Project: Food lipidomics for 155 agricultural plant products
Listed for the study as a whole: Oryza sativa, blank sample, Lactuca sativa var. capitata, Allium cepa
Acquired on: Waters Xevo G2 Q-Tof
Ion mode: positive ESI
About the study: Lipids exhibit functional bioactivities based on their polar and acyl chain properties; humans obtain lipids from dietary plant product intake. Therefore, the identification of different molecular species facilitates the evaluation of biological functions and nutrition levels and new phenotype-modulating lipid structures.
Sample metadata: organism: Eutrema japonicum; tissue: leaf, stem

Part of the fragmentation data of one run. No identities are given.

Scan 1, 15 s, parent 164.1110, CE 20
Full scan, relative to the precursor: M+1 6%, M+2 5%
idx	mz	I(rel)
1	103.048	100
2	124.600	95

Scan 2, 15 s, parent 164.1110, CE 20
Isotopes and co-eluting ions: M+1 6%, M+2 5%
idx	mz	I(rel)
1	100.116	100

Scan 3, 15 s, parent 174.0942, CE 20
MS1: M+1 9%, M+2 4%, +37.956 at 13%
idx	mz	I(rel)
1	100.307	90
2	146.077	100

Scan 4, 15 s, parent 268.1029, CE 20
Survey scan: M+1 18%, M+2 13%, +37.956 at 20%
idx	mz	I(rel)
1	100.112	100
2	124.074	15
3	126.086	47
4	126.094	25
5	128.138	13
6	147.088	19
7	150.051	24
8	190.092	31
9	194.142	22
10	196.046	21

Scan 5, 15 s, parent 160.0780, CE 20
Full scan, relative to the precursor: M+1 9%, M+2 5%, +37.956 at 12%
idx	mz	I(rel)
1	100.114	100
2	101.018	40
3	117.062	38
4	147.079	36

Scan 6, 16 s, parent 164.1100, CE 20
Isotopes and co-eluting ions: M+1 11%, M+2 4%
idx	mz	I(rel)
1	100.114	95
2	101.112	86
3	105.057	100

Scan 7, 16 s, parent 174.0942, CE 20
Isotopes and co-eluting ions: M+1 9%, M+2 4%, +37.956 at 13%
idx	mz	I(rel)
1	110.098	100
2	136.057	92
3	144.056	73
4	159.034	92
5	174.092	92

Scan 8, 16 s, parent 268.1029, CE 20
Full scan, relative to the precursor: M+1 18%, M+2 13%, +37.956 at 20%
idx	mz	I(rel)
1	100.108	24
2	100.113	100
3	103.057	12
4	124.072	20
5	126.087	13
6	126.095	35
7	130.071	10
8	147.088	18
9	160.055	9
10	190.086	56

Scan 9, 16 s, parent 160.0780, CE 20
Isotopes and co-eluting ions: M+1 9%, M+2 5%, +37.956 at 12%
idx	mz	I(rel)
1	100.008	42
2	100.104	32
3	102.047	100
4	129.060	32
5	147.088	42

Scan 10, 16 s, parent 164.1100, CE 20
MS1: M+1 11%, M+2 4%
idx	mz	I(rel)
1	100.109	30
2	100.117	34
3	103.058	33
4	120.084	100
5	121.086	62

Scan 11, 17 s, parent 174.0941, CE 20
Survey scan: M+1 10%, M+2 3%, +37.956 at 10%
idx	mz	I(rel)
1	103.004	55
2	104.051	39
3	108.077	84
4	109.077	63
5	110.096	100
6	118.036	45
7	133.972	59
8	136.058	35

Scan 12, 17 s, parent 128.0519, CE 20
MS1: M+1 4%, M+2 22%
idx	mz	I(rel)
1	128.049	100

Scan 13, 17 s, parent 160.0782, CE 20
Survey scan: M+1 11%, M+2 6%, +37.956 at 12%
idx	mz	I(rel)
1	103.049	72
2	117.053	84
3	119.057	100

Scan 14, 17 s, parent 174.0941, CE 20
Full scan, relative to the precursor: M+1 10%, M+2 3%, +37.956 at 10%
idx	mz	I(rel)
1	108.081	50
2	109.093	17
3	110.099	100
4	111.099	34
5	117.052	22
6	161.048	23

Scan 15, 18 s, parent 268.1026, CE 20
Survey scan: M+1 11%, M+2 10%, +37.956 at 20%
idx	mz	I(rel)
1	100.079	100
2	100.112	33
3	102.009	13
4	102.035	12
5	124.074	14
6	126.091	24
7	146.075	8
8	151.053	10
9	165.072	8
10	190.088	19

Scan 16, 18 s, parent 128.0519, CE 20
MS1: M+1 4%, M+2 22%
idx	mz	I(rel)
1	128.057	100

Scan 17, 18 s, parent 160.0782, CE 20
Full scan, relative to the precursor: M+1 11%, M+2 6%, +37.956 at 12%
idx	mz	I(rel)
1	100.113	100
2	115.051	43
3	132.077	38

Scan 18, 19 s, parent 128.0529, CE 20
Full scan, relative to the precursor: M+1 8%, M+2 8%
idx	mz	I(rel)
1	128.050	100

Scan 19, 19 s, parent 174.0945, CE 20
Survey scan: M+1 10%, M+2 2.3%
idx	mz	I(rel)
1	105.062	82
2	110.096	68
3	117.053	100
4	133.069	68

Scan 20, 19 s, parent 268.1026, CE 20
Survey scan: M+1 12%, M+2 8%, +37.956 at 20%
idx	mz	I(rel)
1	100.115	82
2	124.074	78
3	124.082	55
4	145.031	47
5	147.083	36
6	156.055	84
7	167.078	98
8	190.086	100
9	196.027	49
10	268.100	47

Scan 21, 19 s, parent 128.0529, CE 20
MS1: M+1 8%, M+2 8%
idx	mz	I(rel)
1	128.049	100

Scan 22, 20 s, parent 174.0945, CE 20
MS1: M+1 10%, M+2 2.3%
idx	mz	I(rel)
1	103.041	100
2	106.047	42
3	133.055	88
4	145.039	44

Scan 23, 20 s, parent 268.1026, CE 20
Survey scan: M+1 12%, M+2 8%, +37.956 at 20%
idx	mz	I(rel)
1	100.103	100
2	124.075	67
3	126.094	87
4	128.051	50
5	130.071	85
6	167.078	38
7	190.093	88
8	192.092	37
9	204.013	60

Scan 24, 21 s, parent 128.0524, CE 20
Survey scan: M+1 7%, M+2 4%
idx	mz	I(rel)
1	128.057	100

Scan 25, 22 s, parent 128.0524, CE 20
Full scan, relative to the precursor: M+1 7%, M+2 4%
idx	mz	I(rel)
1	128.050	100

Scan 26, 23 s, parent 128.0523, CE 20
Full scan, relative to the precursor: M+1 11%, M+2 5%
idx	mz	I(rel)
1	120.041	100
2	128.049	69
3	128.056	76

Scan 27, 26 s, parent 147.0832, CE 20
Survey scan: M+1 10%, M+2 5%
idx	mz	I(rel)
1	118.059	100
2	135.093	52

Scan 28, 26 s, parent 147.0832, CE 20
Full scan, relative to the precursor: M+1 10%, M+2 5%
idx	mz	I(rel)
1	128.060	100

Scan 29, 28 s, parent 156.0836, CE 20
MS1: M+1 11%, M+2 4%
idx	mz	I(rel)
1	102.034	30
2	102.046	30
3	103.048	41
4	106.073	26
5	108.077	46
6	117.056	69
7	128.044	25
8	130.068	100
9	146.060	29
10	156.080	83

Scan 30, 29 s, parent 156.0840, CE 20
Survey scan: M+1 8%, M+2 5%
idx	mz	I(rel)
1	100.021	49
2	101.032	100
3	103.052	49
4	117.062	57
5	127.855	65
6	130.064	68
7	132.067	49
8	156.081	59

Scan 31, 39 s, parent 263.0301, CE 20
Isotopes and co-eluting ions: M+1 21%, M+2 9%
idx	mz	I(rel)
1	156.060	54
2	160.024	32
3	161.025	33
4	171.057	36
5	189.011	47
6	201.011	54
7	202.009	100
8	230.047	66
9	248.010	96
10	263.031	89

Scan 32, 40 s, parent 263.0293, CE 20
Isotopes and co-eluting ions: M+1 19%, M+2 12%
idx	mz	I(rel)
1	134.013	27
2	157.054	44
3	160.018	17
4	163.009	29
5	171.059	18
6	189.011	100
7	201.004	16
8	215.027	16
9	230.046	19
10	248.012	26

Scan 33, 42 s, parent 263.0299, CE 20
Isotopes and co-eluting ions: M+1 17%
idx	mz	I(rel)
1	129.058	60
2	157.051	50
3	160.023	53
4	161.028	46
5	171.055	30
6	189.012	100
7	189.024	35
8	201.011	75
9	232.980	54
10	248.004	78

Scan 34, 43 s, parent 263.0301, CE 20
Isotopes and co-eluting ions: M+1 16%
idx	mz	I(rel)
1	128.044	49
2	130.061	35
3	157.053	51
4	160.022	75
5	161.030	38
6	189.015	96
7	192.052	65
8	201.013	78
9	215.033	42
10	248.005	100

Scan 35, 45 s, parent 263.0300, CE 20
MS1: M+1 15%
idx	mz	I(rel)
1	130.069	29
2	131.071	36
3	189.015	53
4	192.045	78
5	201.010	37
6	202.011	33
7	217.039	31
8	232.984	42
9	248.006	74
10	263.029	100

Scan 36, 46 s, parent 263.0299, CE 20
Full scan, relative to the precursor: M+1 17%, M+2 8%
idx	mz	I(rel)
1	131.073	77
2	171.054	45
3	189.020	59
4	192.049	100
5	201.016	66
6	230.052	78
7	232.980	50
8	248.004	98
9	248.018	47
10	263.031	87

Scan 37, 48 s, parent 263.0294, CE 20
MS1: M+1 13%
idx	mz	I(rel)
1	118.061	51
2	128.051	100
3	131.074	58
4	160.022	47
5	162.036	71
6	189.011	56
7	192.048	51
8	202.013	49
9	232.988	47
10	248.005	63

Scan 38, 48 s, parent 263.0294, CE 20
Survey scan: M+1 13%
idx	mz	I(rel)
1	129.051	66
2	130.065	40
3	131.073	37
4	162.037	33
5	189.020	55
6	192.046	100
7	201.008	37
8	202.019	33
9	248.008	68
10	263.031	76

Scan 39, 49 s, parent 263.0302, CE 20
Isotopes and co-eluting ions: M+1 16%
idx	mz	I(rel)
1	118.065	28
2	128.049	34
3	130.063	48
4	131.072	44
5	162.037	30
6	192.045	100
7	201.013	31
8	230.051	22
9	248.010	53
10	263.029	58

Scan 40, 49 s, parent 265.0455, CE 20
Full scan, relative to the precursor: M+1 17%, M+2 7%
idx	mz	I(rel)
1	118.061	36
2	128.049	34
3	130.065	33
4	131.072	36
5	162.040	22
6	166.068	22
7	183.090	17
8	184.092	14
9	192.046	100
10	192.058	31

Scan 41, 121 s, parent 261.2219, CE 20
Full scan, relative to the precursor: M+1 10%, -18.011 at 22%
idx	mz	I(rel)
1	106.079	39
2	107.085	41
3	109.106	41
4	120.093	100
5	121.112	90
6	123.124	67
7	133.102	59
8	147.118	47
9	151.110	47
10	175.156	59

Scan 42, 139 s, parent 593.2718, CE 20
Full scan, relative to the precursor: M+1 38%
idx	mz	I(rel)
1	433.234	8
2	434.247	5
3	459.213	6
4	460.217	5
5	461.242	4
6	505.197	12
7	533.251	39
8	534.257	20
9	565.260	4
10	593.280	100

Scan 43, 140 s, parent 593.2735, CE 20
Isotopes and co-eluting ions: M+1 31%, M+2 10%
idx	mz	I(rel)
1	431.193	4
2	447.226	4
3	460.227	8
4	461.242	7
5	474.214	13
6	505.209	4
7	533.251	37
8	534.246	10
9	536.255	3
10	593.275	100

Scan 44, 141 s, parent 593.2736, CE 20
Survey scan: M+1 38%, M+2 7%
idx	mz	I(rel)
1	417.163	4
2	445.198	10
3	461.239	7
4	462.230	5
5	463.245	4
6	492.264	4
7	505.230	5
8	533.253	52
9	534.257	15
10	593.277	100

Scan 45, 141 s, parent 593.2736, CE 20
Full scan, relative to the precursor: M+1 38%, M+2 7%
idx	mz	I(rel)
1	448.208	5
2	459.220	3
3	460.204	5
4	460.224	6
5	461.222	8
6	461.242	5
7	505.249	3
8	533.253	40
9	534.247	15
10	593.278	100

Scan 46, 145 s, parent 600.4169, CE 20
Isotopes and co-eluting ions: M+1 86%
idx	mz	I(rel)
1	121.103	56
2	160.118	52
3	165.138	100
4	173.096	40
5	207.114	40
6	209.134	43
7	223.149	50
8	232.142	84
9	235.152	66
10	263.152	40

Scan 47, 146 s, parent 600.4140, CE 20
idx	mz	I(rel)
1	149.092	40
2	159.115	41
3	167.115	74
4	191.143	79
5	197.137	43
6	233.145	100
7	235.145	55
8	247.232	45
9	384.233	72
10	600.422	84

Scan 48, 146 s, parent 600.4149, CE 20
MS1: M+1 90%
idx	mz	I(rel)
1	119.090	52
2	143.087	46
3	157.104	52
4	171.116	57
5	181.127	60
6	187.109	38
7	191.142	76
8	203.148	34
9	237.155	100
10	560.244	36

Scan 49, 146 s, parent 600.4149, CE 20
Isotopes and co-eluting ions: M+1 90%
idx	mz	I(rel)
1	105.071	63
2	107.089	95
3	119.084	75
4	145.103	86
5	159.114	76
6	171.126	100
7	207.114	86
8	208.131	80
9	251.169	58
10	255.168	92

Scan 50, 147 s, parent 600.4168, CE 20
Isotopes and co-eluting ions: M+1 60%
idx	mz	I(rel)
1	133.101	41
2	135.085	46
3	147.073	37
4	159.120	72
5	163.107	34
6	175.110	100
7	225.155	50
8	227.143	60
9	233.156	36
10	249.165	70

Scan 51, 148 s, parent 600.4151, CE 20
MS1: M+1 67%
idx	mz	I(rel)
1	145.104	54
2	146.105	48
3	147.082	46
4	151.076	44
5	158.110	38
6	167.082	100
7	185.139	37
8	195.123	53
9	233.126	37
10	259.130	44

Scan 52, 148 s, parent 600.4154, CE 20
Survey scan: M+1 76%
idx	mz	I(rel)
1	107.088	62
2	119.089	83
3	121.104	71
4	133.104	80
5	145.094	69
6	145.106	87
7	159.118	76
8	171.116	71
9	173.132	77
10	209.133	100

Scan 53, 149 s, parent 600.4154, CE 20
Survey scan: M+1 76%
idx	mz	I(rel)
1	119.089	62
2	121.099	63
3	133.104	52
4	143.093	54
5	145.101	100
6	157.103	52
7	171.115	50
8	197.134	55
9	221.131	49
10	233.157	46

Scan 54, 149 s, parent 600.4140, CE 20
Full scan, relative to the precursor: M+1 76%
idx	mz	I(rel)
1	121.103	60
2	145.103	77
3	159.114	73
4	161.093	58
5	169.095	84
6	173.134	100
7	191.137	56
8	197.134	93
9	233.142	60
10	347.230	63

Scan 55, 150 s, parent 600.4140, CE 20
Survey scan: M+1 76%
idx	mz	I(rel)
1	121.100	61
2	133.099	52
3	145.102	95
4	157.101	100
5	159.117	59
6	171.117	63
7	173.134	57
8	183.115	60
9	197.132	66
10	263.173	63

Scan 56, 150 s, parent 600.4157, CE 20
idx	mz	I(rel)
1	107.087	67
2	143.087	67
3	145.100	67
4	157.101	100
5	167.108	76
6	171.117	79
7	197.137	98
8	221.152	77
9	233.153	83
10	266.197	76

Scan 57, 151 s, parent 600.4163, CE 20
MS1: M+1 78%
idx	mz	I(rel)
1	121.099	79
2	145.100	86
3	147.071	68
4	157.096	100
5	183.118	62
6	185.128	65
7	197.131	68
8	215.149	69
9	221.148	71
10	255.176	66

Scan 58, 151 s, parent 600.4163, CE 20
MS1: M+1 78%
idx	mz	I(rel)
1	119.086	53
2	121.103	57
3	131.085	52
4	145.100	88
5	169.099	60
6	173.131	97
7	183.118	60
8	185.134	79
9	209.131	55
10	365.254	100

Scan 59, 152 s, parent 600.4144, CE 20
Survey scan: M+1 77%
idx	mz	I(rel)
1	121.101	73
2	143.087	63
3	145.102	95
4	146.094	63
5	157.101	77
6	171.112	65
7	175.101	49
8	183.117	64
9	203.141	69
10	233.151	100

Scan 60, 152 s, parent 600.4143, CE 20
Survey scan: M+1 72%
idx	mz	I(rel)
1	107.087	51
2	119.090	46
3	157.101	100
4	159.116	47
5	171.116	82
6	195.118	47
7	197.128	51
8	199.142	61
9	221.155	47
10	268.190	51

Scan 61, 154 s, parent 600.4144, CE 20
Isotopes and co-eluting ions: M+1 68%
idx	mz	I(rel)
1	119.087	100
2	121.100	82
3	145.102	62
4	157.101	93
5	159.114	53
6	167.075	48
7	171.123	54
8	197.124	85
9	211.149	54
10	233.156	51

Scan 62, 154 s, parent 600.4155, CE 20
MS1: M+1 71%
idx	mz	I(rel)
1	107.082	66
2	119.084	78
3	121.104	89
4	145.102	100
5	157.101	95
6	159.116	64
7	167.106	62
8	169.103	60
9	186.136	55
10	199.145	63

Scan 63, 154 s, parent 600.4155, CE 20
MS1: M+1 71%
idx	mz	I(rel)
1	107.083	52
2	119.084	45
3	121.101	54
4	133.103	57
5	145.091	47
6	145.104	73
7	157.100	73
8	159.116	100
9	171.116	51
10	239.189	67

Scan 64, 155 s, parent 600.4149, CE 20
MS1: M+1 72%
idx	mz	I(rel)
1	121.094	100
2	133.104	62
3	145.103	76
4	157.101	65
5	161.099	49
6	173.085	51
7	195.120	50
8	221.148	88
9	222.148	77
10	384.262	63

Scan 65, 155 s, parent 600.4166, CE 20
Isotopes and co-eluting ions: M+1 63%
idx	mz	I(rel)
1	105.072	42
2	119.087	51
3	145.105	48
4	157.100	85
5	159.107	100
6	199.148	53
7	210.155	63
8	221.123	67
9	221.156	47
10	241.262	49

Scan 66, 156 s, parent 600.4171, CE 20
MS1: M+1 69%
idx	mz	I(rel)
1	105.072	67
2	133.101	66
3	145.100	100
4	169.099	64
5	171.118	62
6	194.110	66
7	197.136	79
8	221.133	79
9	221.153	95
10	255.170	71

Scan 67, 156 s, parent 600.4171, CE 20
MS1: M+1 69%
idx	mz	I(rel)
1	145.103	30
2	157.095	36
3	171.121	38
4	173.131	26
5	195.121	46
6	203.136	47
7	206.105	100
8	255.182	37
9	281.195	27
10	376.238	37

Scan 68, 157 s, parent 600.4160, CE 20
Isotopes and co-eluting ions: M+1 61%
idx	mz	I(rel)
1	119.088	70
2	145.097	91
3	146.070	63
4	157.097	66
5	195.121	54
6	197.137	87
7	209.132	100
8	221.143	65
9	233.155	94
10	259.844	48

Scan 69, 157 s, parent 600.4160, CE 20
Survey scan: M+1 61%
idx	mz	I(rel)
1	109.103	54
2	133.106	59
3	145.101	71
4	157.104	71
5	159.105	100
6	159.119	54
7	221.150	56
8	223.147	57
9	329.206	55
10	504.355	62

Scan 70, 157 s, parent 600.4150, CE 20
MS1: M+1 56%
idx	mz	I(rel)
1	107.083	88
2	119.085	40
3	133.104	46
4	161.130	44
5	171.119	45
6	173.135	47
7	183.113	75
8	197.132	40
9	209.123	100
10	226.168	41

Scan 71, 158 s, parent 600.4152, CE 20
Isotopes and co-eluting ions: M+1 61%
idx	mz	I(rel)
1	119.085	44
2	143.090	51
3	159.115	45
4	173.129	48
5	185.133	38
6	197.134	53
7	208.119	100
8	209.131	49
9	213.160	40
10	233.154	56

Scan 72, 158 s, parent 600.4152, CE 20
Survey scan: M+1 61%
idx	mz	I(rel)
1	121.106	72
2	133.104	44
3	155.118	44
4	157.102	57
5	169.099	71
6	194.109	70
7	197.133	58
8	275.188	48
9	352.233	100
10	376.995	59

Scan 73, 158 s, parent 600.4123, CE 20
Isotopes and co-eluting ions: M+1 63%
idx	mz	I(rel)
1	107.085	66
2	121.099	65
3	126.095	76
4	133.101	83
5	157.102	80
6	159.115	82
7	173.137	62
8	175.110	78
9	197.131	100
10	263.172	82

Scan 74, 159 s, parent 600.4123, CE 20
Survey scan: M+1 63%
idx	mz	I(rel)
1	133.100	64
2	135.107	50
3	155.103	54
4	157.101	90
5	159.118	100
6	169.090	69
7	171.113	66
8	194.107	82
9	197.131	57
10	199.151	58

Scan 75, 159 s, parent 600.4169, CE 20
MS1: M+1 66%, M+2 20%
idx	mz	I(rel)
1	121.102	100
2	133.102	54
3	147.084	56
4	149.097	55
5	171.116	100
6	183.112	58
7	187.134	65
8	211.157	52
9	255.154	60
10	255.175	81

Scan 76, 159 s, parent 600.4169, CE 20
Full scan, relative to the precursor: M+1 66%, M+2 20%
idx	mz	I(rel)
1	107.088	39
2	119.085	100
3	121.102	69
4	129.063	54
5	159.115	53
6	197.135	49
7	215.143	39
8	221.128	43
9	221.155	87
10	255.185	32

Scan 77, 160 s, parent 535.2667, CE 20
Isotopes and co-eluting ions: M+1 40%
idx	mz	I(rel)
1	420.231	5
2	433.198	8
3	434.249	6
4	435.251	14
5	436.242	5
6	436.265	4
7	447.207	8
8	447.227	9
9	507.272	10
10	535.269	100

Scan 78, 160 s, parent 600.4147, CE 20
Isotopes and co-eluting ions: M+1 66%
idx	mz	I(rel)
1	105.071	23
2	107.088	31
3	123.084	28
4	145.097	25
5	157.100	48
6	165.094	30
7	169.097	31
8	171.116	48
9	185.137	29
10	221.153	100

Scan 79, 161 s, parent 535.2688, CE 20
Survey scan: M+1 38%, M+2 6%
idx	mz	I(rel)
1	406.211	3
2	433.206	3
3	433.237	3
4	434.263	2
5	435.257	12
6	447.220	5
7	448.232	4
8	506.245	6
9	507.274	10
10	535.266	100

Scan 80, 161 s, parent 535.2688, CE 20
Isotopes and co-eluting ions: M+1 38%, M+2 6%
idx	mz	I(rel)
1	405.202	4
2	433.211	6
3	434.222	4
4	434.248	8
5	435.251	17
6	447.211	7
7	448.210	3
8	507.268	14
9	508.274	10
10	535.266	100

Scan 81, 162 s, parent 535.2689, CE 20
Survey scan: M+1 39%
idx	mz	I(rel)
1	419.231	5
2	433.198	4
3	435.237	5
4	435.258	12
5	436.254	6
6	447.217	9
7	507.261	5
8	507.292	6
9	508.287	8
10	535.272	100

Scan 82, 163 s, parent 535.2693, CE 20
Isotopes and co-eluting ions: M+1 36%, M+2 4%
idx	mz	I(rel)
1	434.239	8
2	435.256	19
3	436.259	8
4	447.182	16
5	447.226	16
6	507.249	5
7	507.274	13
8	508.266	10
9	508.294	6
10	535.272	100

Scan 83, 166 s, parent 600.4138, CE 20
idx	mz	I(rel)
1	149.093	97
2	170.108	56
3	172.120	78
4	173.137	91
5	189.112	55
6	197.136	100
7	199.142	53
8	221.146	57
9	221.156	66
10	520.364	51

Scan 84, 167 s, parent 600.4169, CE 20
idx	mz	I(rel)
1	119.087	29
2	133.097	61
3	145.102	41
4	157.102	36
5	165.084	47
6	185.133	26
7	193.121	59
8	207.121	34
9	221.156	100
10	233.109	25

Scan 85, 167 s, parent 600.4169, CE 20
idx	mz	I(rel)
1	147.110	36
2	157.098	30
3	159.117	33
4	160.122	35
5	165.091	44
6	183.120	27
7	185.125	38
8	201.124	33
9	203.134	100
10	221.156	47

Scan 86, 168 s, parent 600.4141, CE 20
idx	mz	I(rel)
1	119.081	14
2	131.085	20
3	137.096	16
4	165.092	31
5	197.133	20
6	214.123	19
7	221.153	100
8	222.152	26
9	520.359	15
10	522.340	28

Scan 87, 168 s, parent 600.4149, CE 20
idx	mz	I(rel)
1	119.088	43
2	121.090	40
3	145.100	39
4	157.102	44
5	159.117	46
6	165.090	66
7	190.128	33
8	203.143	39
9	221.153	100
10	352.240	59

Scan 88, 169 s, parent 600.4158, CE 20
idx	mz	I(rel)
1	145.102	49
2	165.089	39
3	189.123	85
4	193.107	75
5	221.139	99
6	221.157	100
7	222.156	49
8	300.198	39
9	352.243	46
10	520.361	55

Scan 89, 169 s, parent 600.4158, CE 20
idx	mz	I(rel)
1	158.101	20
2	159.116	26
3	194.104	51
4	209.129	19
5	221.127	22
6	221.140	33
7	221.158	100
8	299.193	24
9	352.230	23
10	520.369	35

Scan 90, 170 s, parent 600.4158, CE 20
idx	mz	I(rel)
1	157.101	16
2	159.114	19
3	165.080	28
4	165.092	46
5	173.130	19
6	177.093	20
7	185.133	37
8	195.120	20
9	221.157	100
10	520.355	32

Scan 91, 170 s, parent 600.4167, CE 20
idx	mz	I(rel)
1	123.080	48
2	147.079	51
3	165.092	87
4	189.129	78
5	212.143	73
6	221.135	50
7	221.153	100
8	325.223	64
9	370.269	66
10	373.220	55

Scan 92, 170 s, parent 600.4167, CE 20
idx	mz	I(rel)
1	165.096	41
2	183.106	73
3	203.144	30
4	220.126	29
5	221.150	37
6	236.144	33
7	247.168	45
8	251.184	72
9	352.243	47
10	507.349	100

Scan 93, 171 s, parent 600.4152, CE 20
idx	mz	I(rel)
1	119.085	43
2	121.104	37
3	137.086	49
4	145.099	41
5	159.114	34
6	175.097	68
7	191.098	33
8	211.141	34
9	221.155	73
10	520.338	100

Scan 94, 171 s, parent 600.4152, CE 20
idx	mz	I(rel)
1	159.118	23
2	165.093	19
3	171.122	49
4	193.103	17
5	195.116	22
6	203.142	28
7	221.155	100
8	352.238	29
9	367.247	18
10	520.350	19

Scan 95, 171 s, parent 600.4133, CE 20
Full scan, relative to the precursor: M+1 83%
idx	mz	I(rel)
1	123.087	31
2	145.096	31
3	161.087	86
4	181.125	40
5	205.112	49
6	221.147	100
7	251.181	40
8	287.205	36
9	297.178	36
10	520.370	67

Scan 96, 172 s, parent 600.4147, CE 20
idx	mz	I(rel)
1	119.084	32
2	128.054	31
3	145.096	32
4	157.109	56
5	159.119	32
6	165.087	55
7	181.114	33
8	221.150	42
9	221.159	100
10	273.181	35

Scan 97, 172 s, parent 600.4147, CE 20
idx	mz	I(rel)
1	133.096	72
2	159.116	36
3	165.092	54
4	169.100	27
5	171.116	25
6	197.135	30
7	209.129	26
8	209.141	38
9	221.153	100
10	520.363	41

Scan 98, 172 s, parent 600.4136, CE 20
idx	mz	I(rel)
1	107.085	35
2	119.088	22
3	147.083	23
4	159.119	33
5	165.090	77
6	207.134	30
7	221.155	100
8	352.226	25
9	427.268	21
10	520.345	32

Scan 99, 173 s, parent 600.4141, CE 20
idx	mz	I(rel)
1	125.102	38
2	159.116	39
3	165.090	42
4	173.128	42
5	173.138	27
6	221.153	100
7	222.152	27
8	352.232	31
9	353.245	38
10	520.369	79

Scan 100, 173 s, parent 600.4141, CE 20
idx	mz	I(rel)
1	119.085	13
2	145.096	12
3	165.088	21
4	165.099	20
5	183.118	13
6	219.126	20
7	221.154	100
8	247.173	14
9	425.304	12
10	521.354	12
